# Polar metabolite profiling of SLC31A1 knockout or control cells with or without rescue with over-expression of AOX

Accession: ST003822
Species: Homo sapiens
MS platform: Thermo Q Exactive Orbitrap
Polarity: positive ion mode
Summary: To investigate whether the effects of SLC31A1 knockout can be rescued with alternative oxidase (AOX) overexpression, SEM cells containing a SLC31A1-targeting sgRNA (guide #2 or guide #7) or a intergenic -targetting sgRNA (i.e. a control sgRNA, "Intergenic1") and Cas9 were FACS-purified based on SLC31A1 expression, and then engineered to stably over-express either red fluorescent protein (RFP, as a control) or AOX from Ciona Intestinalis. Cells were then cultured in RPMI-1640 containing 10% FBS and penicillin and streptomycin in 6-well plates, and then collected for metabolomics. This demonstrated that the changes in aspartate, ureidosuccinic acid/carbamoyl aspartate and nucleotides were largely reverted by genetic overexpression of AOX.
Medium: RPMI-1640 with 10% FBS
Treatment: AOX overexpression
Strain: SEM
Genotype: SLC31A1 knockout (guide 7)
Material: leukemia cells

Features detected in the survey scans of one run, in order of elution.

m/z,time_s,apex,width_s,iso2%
148.052,559,2.0e5,13,-
494.150,559,1.3e5,10,-
507.113,559,1.3e5,10,-
574.159,559,1.1e5,12,-
451.106,559,7.3e4,12,-
237.108,559,7.1e4,10,-
144.077,560,4.2e5,34,-
148.107,560,2.7e5,9,-
537.042,560,2.3e5,27,-
153.071,560,1.6e5,10,-
227.114,560,1.2e5,12,-
554.133,560,1.2e5,12,-
253.105,560,1.1e5,175,-
365.069,560,1.0e5,18,-
165.113,560,9.5e4,15,-
528.156,560,8.2e4,13,-
530.172,560,7.3e4,13,-
76.039,562,3.8e5,15,-
85.028,562,2.3e5,12,-
317.082,562,1.3e5,9,-
512.124,562,1.2e5,7,-
556.148,562,9.7e4,31,-
230.140,562,9.3e4,36,-
526.140,562,8.5e4,15,-
100.087,563,2.0e5,21,-
89.055,563,1.7e5,13,-
177.090,563,1.2e5,13,-
146.165,563,1.2e5,43,-
107.065,563,1.1e5,15,-
80.049,563,9.8e4,15,-
96.044,563,9.7e4,91,-
384.114,563,9.2e4,12,-
75.031,563,8.0e4,7,-
262.103,563,8.0e4,13,-
85.052,563,7.9e4,10,-
476.114,563,7.6e4,10,-
130.054,564,3.9e5,7,-
475.047,564,2.5e5,9,-
130.011,564,1.7e5,9,-
238.045,564,1.6e5,10,-
150.076,564,1.5e5,15,-
296.131,564,1.2e5,44,-
190.050,564,1.1e5,39,-
227.103,564,1.1e5,25,-
226.038,564,1.1e5,7,-
338.119,564,1.1e5,13,-
371.041,564,1.0e5,10,-
161.165,566,6.7e4,13,-
538.045,566,6.4e4,15,-
135.060,566,4.5e4,6,-
399.129,567,1.6e5,15,-
538.137,567,1.3e5,15,-
516.152,569,2.2e5,16,-
197.092,569,1.4e5,39,-
389.120,570,2.7e5,9,-
427.104,570,2.4e5,10,-
95.060,570,1.3e5,40,-
178.123,570,1.0e5,12,-
482.150,570,8.2e4,12,-
205.191,570,7.8e4,18,-
114.091,572,3.7e5,37,-
80.973,572,2.3e5,7,-
298.096,572,1.5e5,21,-
180.066,572,1.3e5,30,-
213.160,572,8.6e4,96,-
691.132,573,4.0e5,13,-
222.029,573,2.8e5,15,-
71.073,573,2.8e5,9,-
871.192,573,1.6e5,10,-
321.053,573,1.6e5,16,-
660.144,573,1.3e5,15,-
420.318,573,1.2e5,56,-
428.092,573,1.1e5,18,-
313.143,573,1.0e5,21,-
92.046,573,8.2e4,7,-
322.095,575,4.2e5,22,-
463.088,575,2.7e5,15,-
263.049,575,1.8e5,15,-
76.458,575,1.4e5,9,-
261.071,575,7.7e4,12,-
412.107,575,7.4e4,21,-
242.126,576,3.6e5,12,-
184.046,576,3.5e5,13,-
134.045,576,3.2e5,13,-
321.044,576,2.3e5,10,-
186.053,576,2.0e5,15,-
340.027,576,1.3e5,24,-
376.025,576,1.2e5,12,-
279.159,576,1.1e5,542,-
461.358,576,7.3e4,54,-
70.065,576,5.3e4,16,-
345.104,578,1.5e5,13,-
272.999,578,1.1e5,9,-
147.055,578,6.3e4,6,-
122.096,579,1.6e5,162,-
530.055,579,9.4e4,13,-
376.134,579,9.0e4,91,-
128.071,579,5.6e4,19,-
196.060,581,2.2e5,42,-
128.143,581,1.9e5,92,-
222.097,581,9.8e4,45,-
296.131,581,8.9e4,133,-
227.066,581,7.9e4,18,-
271.104,581,7.3e4,7,-
154.050,581,7.0e4,45,-
136.022,581,6.9e4,56,-
452.321,581,6.8e4,28,-
140.011,582,3.3e5,13,-
172.072,582,3.1e5,15,-
356.086,582,2.3e5,12,-
184.101,582,1.4e5,13,-
149.058,582,6.8e4,10,-
158.154,584,3.6e5,194,-
195.003,584,2.8e5,10,-
378.067,584,2.1e5,9,-
336.139,584,1.6e5,13,-
308.097,584,1.4e5,30,-
162.055,584,1.3e5,42,-
250.998,584,1.1e5,7,-
301.053,584,9.5e4,9,-
479.075,584,9.4e4,21,-
357.081,584,9.3e4,33,-
244.093,584,7.0e4,7,-
182.165,584,5.5e4,7,-
216.087,585,1.8e5,10,-
229.082,585,1.8e5,19,-
368.117,585,1.6e5,46,-
429.058,585,1.3e5,15,-
178.123,585,1.1e5,72,-
262.092,585,1.0e5,16,-
286.103,585,1.0e5,15,-
331.065,585,9.6e4,24,-
423.124,585,8.8e4,33,-
267.119,585,8.2e4,40,-
234.097,585,7.6e4,19,-
291.129,585,6.2e4,7,-
342.042,585,5.2e4,7,-
311.108,587,1.3e5,22,-
247.166,587,1.2e5,33,-
161.129,587,1.1e5,16,-
361.134,587,1.1e5,45,-
148.055,587,8.6e4,6,-
350.107,587,7.9e4,71,-
449.103,587,7.9e4,75,-
332.097,587,7.7e4,28,-
188.092,587,7.7e4,44,-
176.092,587,5.9e4,13,-
482.150,587,5.9e4,12,-
178.071,587,5.7e4,31,-
166.063,588,3.6e5,22,-
184.141,588,3.2e5,16,-
212.055,588,2.9e5,18,-
932.095,588,2.0e5,12,-
622.028,588,1.8e5,9,-
600.049,588,1.6e5,12,-
277.055,588,1.3e5,16,-
192.070,588,1.1e5,27,-
447.073,588,9.4e4,101,-
633.081,588,7.7e4,13,-
322.112,588,7.6e4,16,-
279.090,588,7.5e4,9,-
268.129,588,6.9e4,18,-
425.128,588,6.1e4,25,-
136.039,588,6.1e4,10,-
531.157,588,5.0e4,13,-
189.196,590,3.8e5,68,-
642.030,590,2.4e5,13,-
173.201,590,2.2e5,537,-
509.043,590,1.7e5,18,-
450.004,590,1.6e5,16,-
877.039,590,1.6e5,15,-
506.013,590,1.4e5,25,-
72.044,590,1.3e5,16,-
465.991,590,1.3e5,18,-
245.077,590,9.7e4,39,-
341.097,590,7.3e4,18,-
232.093,590,6.3e4,13,-
167.068,591,2.9e5,15,-
347.096,591,1.8e5,18,-
97.028,591,1.3e5,16,-
612.101,591,1.3e5,15,-
602.156,591,1.2e5,52,-
489.114,591,1.2e5,9,-
74.023,591,1.2e5,25,-
182.045,591,9.8e4,22,-
598.000,591,9.4e4,22,-
142.050,591,8.8e4,28,-
660.041,591,8.7e4,10,-
89.071,591,8.7e4,16,-
75.100,591,8.2e4,32,-
161.165,591,7.6e4,40,-
235.056,591,7.6e4,21,-
127.039,591,6.8e4,33,-
97.027,591,6.3e4,15,-
479.129,591,5.6e4,10,-
273.119,593,3.1e5,33,-
72.044,593,1.8e5,16,-
276.118,593,1.4e5,21,-
451.119,593,1.1e5,39,-
593.099,593,1.0e5,10,-
